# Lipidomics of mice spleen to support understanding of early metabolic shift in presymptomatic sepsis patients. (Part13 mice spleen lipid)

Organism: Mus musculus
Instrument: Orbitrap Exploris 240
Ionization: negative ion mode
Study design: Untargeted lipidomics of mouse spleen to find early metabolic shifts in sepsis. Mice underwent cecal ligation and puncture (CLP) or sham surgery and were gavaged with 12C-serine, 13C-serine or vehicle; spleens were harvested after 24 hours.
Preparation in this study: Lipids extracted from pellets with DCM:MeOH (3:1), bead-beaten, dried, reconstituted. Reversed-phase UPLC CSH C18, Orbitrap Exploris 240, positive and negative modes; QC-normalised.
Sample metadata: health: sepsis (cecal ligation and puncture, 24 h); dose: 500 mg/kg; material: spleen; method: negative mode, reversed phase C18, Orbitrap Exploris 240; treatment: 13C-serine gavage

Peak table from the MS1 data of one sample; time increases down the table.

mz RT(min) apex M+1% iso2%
1007.148 5.41 4.3e5 83 88
874.051 5.41 1.6e5 69 -
803.105 5.42 3.1e5 74 54
1030.047 5.42 2.7e5 64 45
842.127 5.42 2.6e5 65 53
929.132 5.42 2.5e5 74 91
956.151 5.42 2.5e5 94 90
1028.049 5.42 2.3e5 102 -
785.180 5.42 2.0e5 62 73
845.077 5.42 1.6e5 57 97
818.029 5.42 1.3e5 52 -
846.154 5.42 1.1e5 58 73
814.040 5.43 8.3e5 54 55
812.042 5.43 6.2e5 65 -
1020.018 5.43 1.9e5 77 60
820.072 5.43 1.5e5 64 -
1018.020 5.43 1.5e5 102 -
872.053 5.43 1.2e5 78 -
837.045 5.43 1.1e5 61 48
884.051 5.45 9.9e4 - -
925.505 5.52 2.0e5 60 22
987.476 5.53 1.3e5 53 -
832.513 5.54 7.4e5 55 23
806.135 5.54 6.8e5 65 56
798.529 5.54 2.7e5 48 17
789.144 5.54 2.3e5 76 44
901.038 5.54 1.6e5 67 45
833.035 5.54 1.5e5 65 87
896.084 5.54 1.1e5 33 -
779.115 5.55 7.2e5 75 93
892.081 5.55 1.8e5 79 98
928.014 5.55 1.5e5 79 107
831.112 5.55 1.5e5 67 -
815.138 5.55 1.3e5 82 66
902.113 5.55 1.1e5 89 78
891.007 5.55 1.1e5 70 91
876.039 5.56 1.6e5 75 -
221.842 5.60 5.2e5 - -
217.866 5.60 2.4e5 - -
352.853 5.60 1.2e5 - -
205.840 5.61 4.1e5 - -
221.889 5.61 1.1e5 - -
223.839 5.63 1.1e5 - -
884.055 5.63 9.7e4 - -
1018.021 5.65 1.8e5 85 -
1028.049 5.66 4.7e5 84 104
1020.018 5.66 2.4e5 63 50
1009.128 5.67 5.7e5 81 67
1007.148 5.67 4.6e5 80 -
956.153 5.67 2.5e5 93 88
1038.078 5.67 2.4e5 86 79
257.819 5.67 2.3e5 - -
929.132 5.67 1.9e5 73 96
261.892 5.68 2.2e5 - -
951.521 5.68 1.7e5 48 19
219.845 5.69 7.8e5 - -
1013.491 5.69 1.2e5 44 -
492.109 5.70 1.6e5 27 89
834.521 5.70 1.4e5 - -
210.950 5.72 5.7e5 - -
502.137 5.72 2.0e5 - -
504.135 5.72 1.2e5 - -
942.547 5.72 1.2e5 - -
824.544 5.73 6.0e5 53 18
760.492 5.73 3.5e5 52 17
876.566 5.73 1.9e5 - -
881.030 5.73 1.2e5 - -
743.139 5.74 6.3e5 63 47
810.507 5.74 5.5e5 54 20
256.955 5.74 5.1e5 - -
857.131 5.74 3.6e5 74 -
789.144 5.74 2.5e5 63 54
255.822 5.74 2.3e5 - -
821.533 5.74 2.1e5 43 12
859.114 5.74 2.0e5 69 -
229.874 5.74 1.7e5 - -
779.116 5.74 1.5e5 64 85
879.034 5.74 1.5e5 - -
868.004 5.74 1.4e5 60 106
804.479 5.74 1.2e5 54 -
797.533 5.74 1.1e5 - -
252.997 5.74 1.0e5 - -
829.115 5.75 6.2e5 70 54
840.009 5.75 4.0e5 59 46
774.529 5.75 3.6e5 47 14
838.011 5.75 3.6e5 66 -
848.040 5.75 3.5e5 63 78
341.049 5.75 2.8e5 - -
817.158 5.75 1.6e5 - -
818.158 5.75 1.6e5 66 39
207.976 5.75 1.2e5 - -
919.074 5.75 1.1e5 72 64
937.998 5.75 1.1e5 66 78
863.163 5.76 3.0e5 82 63
952.051 5.76 1.7e5 74 94
308.908 5.76 1.1e5 - -
944.021 5.77 1.3e5 76 61
942.024 5.77 1.1e5 75 -
979.130 5.78 1.2e5 75 76
207.837 5.80 4.5e5 - -
263.889 5.80 1.6e5 - -
209.834 5.80 1.6e5 - -
219.892 5.80 1.2e5 - -
229.921 5.82 2.0e5 - -
935.125 5.82 1.0e5 69 41
1020.018 5.83 5.4e5 76 62
956.150 5.83 3.6e5 77 74
1038.077 5.83 3.4e5 79 83
849.111 5.83 1.2e5 81 64
803.105 5.84 6.8e5 75 62
1007.148 5.84 6.4e5 83 -
1018.020 5.84 4.3e5 90 -
929.132 5.84 3.3e5 86 110
876.149 5.84 9.9e4 64 -
733.549 5.85 2.1e5 50 -
952.138 5.85 9.7e4 - -
778.044 5.87 8.0e5 62 105
788.073 5.87 4.7e5 62 70
770.013 5.87 2.8e5 59 54
768.016 5.87 2.0e5 66 -
798.101 5.87 9.7e4 47 42
859.533 5.89 3.0e5 54 20
808.513 5.90 5.9e5 52 -
939.160 5.92 1.3e5 - -
940.161 5.94 1.4e5 82 47
909.549 5.94 1.4e5 67 -
303.939 5.94 1.4e5 - -
892.087 5.94 1.3e5 - -
769.502 5.94 1.0e5 47 -
758.497 5.95 3.3e5 58 -
204.974 5.95 1.3e5 - -
802.122 5.96 2.0e5 - -
831.112 5.96 1.9e5 - -
833.110 5.96 1.8e5 55 47
832.113 5.96 1.8e5 - -
905.978 5.96 1.5e5 71 66
815.140 5.96 1.4e5 63 -
876.040 5.96 1.3e5 77 -
914.010 5.96 1.1e5 65 97
893.009 5.97 1.9e5 62 44
891.009 5.97 1.7e5 84 -
866.008 5.97 1.6e5 59 -
905.114 5.97 1.4e5 69 46
806.135 5.98 8.1e5 80 61
800.544 5.98 6.9e5 61 18
888.061 5.98 4.9e5 64 58
928.017 5.98 1.2e5 69 89
903.981 5.98 1.2e5 73 -
893.085 5.98 1.1e5 - -
894.083 5.99 1.5e5 - -
954.123 6.03 1.7e5 82 -
231.917 6.03 1.4e5 - -
607.328 6.03 9.8e4 - -
221.025 6.05 3.4e5 - -
299.002 6.05 2.8e5 - -
493.242 6.06 2.9e5 - -
512.166 6.06 9.7e4 - -
854.042 6.07 8.4e5 70 -
864.070 6.07 8.2e5 75 87
817.152 6.07 2.9e5 82 56
854.495 6.07 2.4e5 44 -
846.011 6.07 2.1e5 68 -
980.517 6.07 1.9e5 71 -
844.014 6.07 1.6e5 - -
883.534 6.07 1.5e5 - -
1048.505 6.07 1.5e5 - -
878.124 6.07 1.4e5 - -
346.018 6.07 1.3e5 - -
880.121 6.07 1.2e5 - -
918.547 6.08 3.7e5 82 -
828.562 6.08 3.1e5 44 -
874.099 6.08 2.6e5 72 51
879.125 6.08 1.3e5 - -
914.053 6.08 1.3e5 - -
639.128 6.08 1.2e5 - -
841.534 6.08 1.1e5 - -
888.152 6.08 1.1e5 - -
829.114 6.08 1.1e5 - -
824.545 6.09 5.2e5 48 20
684.172 6.09 1.6e5 - -
593.122 6.10 8.1e5 - -
719.149 6.10 7.8e5 73 85
596.121 6.10 2.2e5 - -
203.082 6.11 4.4e5 - -
1027.115 6.11 2.6e5 79 -
990.107 6.11 1.8e5 - -
1003.089 6.11 1.8e5 - -
1002.087 6.11 1.6e5 - -
972.097 6.12 4.4e5 58 -
1019.084 6.12 3.7e5 - -
921.181 6.12 2.5e5 - -
736.492 6.13 5.4e5 55 -
203.074 6.13 4.0e5 - -
999.160 6.13 3.5e5 64 -
911.194 6.13 2.8e5 - -
992.190 6.13 2.6e5 66 -
965.189 6.13 1.7e5 - -
320.886 6.13 1.6e5 - -
931.134 6.14 3.6e5 - -
921.105 6.14 2.6e5 - -
